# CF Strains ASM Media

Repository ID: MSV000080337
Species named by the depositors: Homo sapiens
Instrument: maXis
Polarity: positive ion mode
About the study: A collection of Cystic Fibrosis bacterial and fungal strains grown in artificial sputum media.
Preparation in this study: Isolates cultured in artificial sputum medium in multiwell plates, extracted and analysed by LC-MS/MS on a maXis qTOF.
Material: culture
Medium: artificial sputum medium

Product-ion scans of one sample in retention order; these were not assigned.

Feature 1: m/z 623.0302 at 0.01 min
strong (>30%): 540.0070 623.0318 477.9891 558.0159
medium (5-30%): 475.9919 413.9764 455.9871 331.9531 125.9911 351.9594 395.9616 415.9799 541.0093 393.9682 352.9387 411.9823 291.9392 478.9883

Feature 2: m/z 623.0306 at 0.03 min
strong (>30%): 540.0051 623.0303 477.9884 558.0158
medium (5-30%): 475.9894 393.9680 455.9866 541.0063 351.9606 478.9906 415.9679 269.9309 331.9514 290.9246 413.9746 560.0131 559.0165 457.9826

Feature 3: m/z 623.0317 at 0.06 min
strong (>30%): 623.0295 540.0042
medium (5-30%): 477.9889 393.9693 558.0179 455.9847 475.9903 415.9722 541.0094 395.9684 331.9551 394.9665 289.9428 292.9217 559.0158 478.9941 125.9902 210.9170

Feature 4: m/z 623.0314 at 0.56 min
strong (>30%): 623.0303 540.0057 477.9861 558.0162
medium (5-30%): 393.9732 415.9716 413.9828 455.9848 475.9914 395.9601 331.9544 291.9362 493.9981 289.9464 541.0096 351.9668 290.9313 314.9934

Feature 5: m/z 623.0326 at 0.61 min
strong (>30%): 540.0079 623.0312 477.9882 558.0149 475.9922
medium (5-30%): 541.0123 455.9915 415.9710 413.9803 393.9671 457.9857 331.9564 290.9265 371.9669 391.9756 477.0026 456.9842 414.9665

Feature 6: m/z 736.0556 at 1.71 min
strong (>30%): 644.0137
medium (5-30%): 115.0362 645.0132 112.1005 588.8329 614.4049 537.7651 646.0107 542.9543 633.0262 385.0184 528.7725 423.9057 400.8143 647.2644 615.9283 425.0114 434.8374

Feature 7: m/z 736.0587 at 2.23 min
strong (>30%): 644.0096
medium (5-30%): 645.0132 546.7551 484.8948 584.7939 221.0832 623.0288 438.8722 131.0019 684.2057 645.1023 115.0430 622.0269 646.0569 648.7578 387.1749 549.1747 648.2972

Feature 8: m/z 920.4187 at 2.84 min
strong (>30%): 361.1718 362.1756
medium (5-30%): 591.2704 619.2390 431.2433 680.2443 112.8976 497.1667 632.2221 368.1813 532.2667 644.2748 881.3915 256.1288 525.2137 595.2328 273.0999 869.5400

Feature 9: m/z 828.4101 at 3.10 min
strong (>30%): 488.1995 587.2699
medium (5-30%): 489.2040 242.1503 828.4032 341.1469 588.2731 490.1975 243.1536 353.1884 342.2254 213.0996 455.1792 694.2943 547.1089 418.2082 329.1378 452.1350

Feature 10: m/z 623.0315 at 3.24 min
strong (>30%): 623.0328 540.0044 558.0143 477.9886
medium (5-30%): 351.9578 541.0057 331.9485 393.9732 455.9856 475.9930 415.9721 413.9767 333.9523 458.9908 201.1226 353.9522 559.0204 245.9405

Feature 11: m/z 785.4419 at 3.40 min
strong (>30%): 359.1559
medium (5-30%): 360.1575 310.2135 328.2253 226.1180 262.1044 409.2763 361.1560 199.1206 199.1802 458.2189 380.6978 555.3090 606.6553 324.2252 551.1942 171.1414 424.2831

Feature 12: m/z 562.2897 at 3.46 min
strong (>30%): 229.1555 185.0933
medium (5-30%): 230.1591 267.1443 384.4733 113.1174 203.1032 260.1019 219.1458 158.0883 182.0474 121.0840 131.0954 200.1458 338.1679 305.0990 86.0974 116.0731

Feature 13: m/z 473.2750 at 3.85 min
strong (>30%): 229.1535 217.1358 230.1550 120.0801 245.1266
medium (5-30%): 183.1467 121.0815 119.0471 218.1355 69.0592 426.7754 157.1296 255.1845 221.1273 244.0919 450.1369 468.1322 183.1106

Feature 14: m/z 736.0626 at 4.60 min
strong (>30%): 644.0072 115.0350
medium (5-30%): 148.0673 227.1631 590.9874 129.0978 269.1461 645.0335 639.3398 194.8825 484.1950 644.1136 306.2006 343.9793 588.9932 370.9176 444.2317 199.1767

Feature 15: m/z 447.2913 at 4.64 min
strong (>30%): 447.2938
medium (5-30%): 196.0802 300.8705 265.0882 216.1251 230.1780 136.0600 332.6667 144.9753 131.0907 329.9783 95.0854 365.6948 190.9618 185.0500 240.1363 228.9792 249.0114

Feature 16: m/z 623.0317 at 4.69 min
strong (>30%): 623.0318 540.0034
medium (5-30%): 477.9889 415.9745 475.9918 455.9843 393.9724 558.0144 351.9542 373.9604 541.0073 349.9590 289.9427 494.0051 457.9818 352.9448 478.9917 267.9397

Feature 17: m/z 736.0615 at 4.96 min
strong (>30%): 644.0124 645.0142
medium (5-30%): 644.1331 115.0366 646.0183 237.1329 433.8517 564.2629 647.7757 721.3167 186.0979 418.9804 375.2020 538.4894 198.0810 382.1807 644.0666 684.9960

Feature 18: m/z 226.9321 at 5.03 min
strong (>30%): 159.0681 179.0586 207.0562 172.0748 208.0642
medium (5-30%): 109.1039 149.0242 108.9617 123.0804 186.0844 225.0601 183.9511 173.0899 180.0709 178.9626 158.0634 99.0986 125.0376

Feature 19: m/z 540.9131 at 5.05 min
strong (>30%): 354.9443 381.0298 379.0323 352.9484 540.9119
medium (5-30%): 380.0357 210.0673 382.0334 202.9552 200.9522 538.9161 153.0011 353.9477 444.9285 355.9480 459.9493 211.0728 274.0258

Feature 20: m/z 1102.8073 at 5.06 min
strong (>30%): 562.8980 560.8928 564.8946 542.9109 563.8970
medium (5-30%): 565.8990 562.9590 543.9122 541.9070 561.8946 538.9241 830.8472 331.0011 540.9186 566.0164 734.8176 642.4092 129.0481

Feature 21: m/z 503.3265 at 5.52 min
strong (>30%): 260.1647 244.1689 245.1743
medium (5-30%): 261.1707 157.0926 202.1135 134.0663 162.0619 73.0265 211.0761 262.1835 413.2688 173.1000 414.9908 86.0937 237.1394 258.0318 285.1819

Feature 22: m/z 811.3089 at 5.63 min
strong (>30%): 425.1372
medium (5-30%): 426.1422 409.1678 427.1343 178.9839 184.0967
weak (<5%): 106.0638 423.3253 376.0845 220.1473 733.1481 389.8746 129.0616 158.0882 181.0830 423.2680 426.0672

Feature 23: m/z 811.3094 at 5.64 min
strong (>30%): 425.1350
medium (5-30%): 426.1373 427.1350 213.0154 779.0079 299.1766 428.1426 283.8071 358.8581 492.9828 281.2510 352.3395 426.3780 715.9673 168.0608 396.1010 147.0652 410.2018

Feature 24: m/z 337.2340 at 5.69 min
strong (>30%): 162.0547
medium (5-30%): 163.0588 115.0345 174.0545 177.1244 156.0502 102.0932 160.0839 144.0434 131.0634 229.1206 172.8959 267.9406 178.0887 202.8913 249.1776 176.0572 210.9950

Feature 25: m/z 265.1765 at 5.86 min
strong (>30%): 210.0923 196.0770 183.0682 159.0691
medium (5-30%): 184.0767 160.0390 170.0612 156.0807 172.0746 210.1210 183.1997 224.1079 197.0893 210.1556 145.0519 154.0657 236.1270 105.0335

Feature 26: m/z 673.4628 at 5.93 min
strong (>30%): 359.2168 341.2045
medium (5-30%): 357.2017 342.2031 117.0904 360.2183 233.1782 343.2262 120.0820 337.2336 339.1884 303.7842 317.2009 336.1018 291.2188 151.0061 282.2853 634.4032

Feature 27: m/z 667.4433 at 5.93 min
strong (>30%): 353.2008 631.4247 335.1873
medium (5-30%): 352.2090 337.2320 354.2045 371.2105 622.0179 337.2026 613.4214 351.1937 632.4221 262.2670 300.1503 171.0789 318.1875 102.0530 349.1897

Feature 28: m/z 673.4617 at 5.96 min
strong (>30%): 359.2175 341.2041
medium (5-30%): 360.2185 342.2119 317.2093 357.1916 361.2237 352.2133 170.9802 338.2388 427.1294 426.6530 357.3308 359.2800 353.1870 360.2829 359.1330 453.1941

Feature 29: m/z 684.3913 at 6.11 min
strong (>30%): 270.1855
medium (5-30%): 271.1883 437.1908 268.1702 272.1952
weak (<5%): 200.1402 438.1960 95.0855 324.1906 271.6992 184.0753 243.1896 671.0115

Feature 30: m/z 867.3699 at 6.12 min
strong (>30%): 453.1664
medium (5-30%): 454.1684 455.1671 437.1944 438.1908 456.1700 119.1016
weak (<5%): 170.0638 282.1818 461.8404 416.2144 441.9803 457.1966
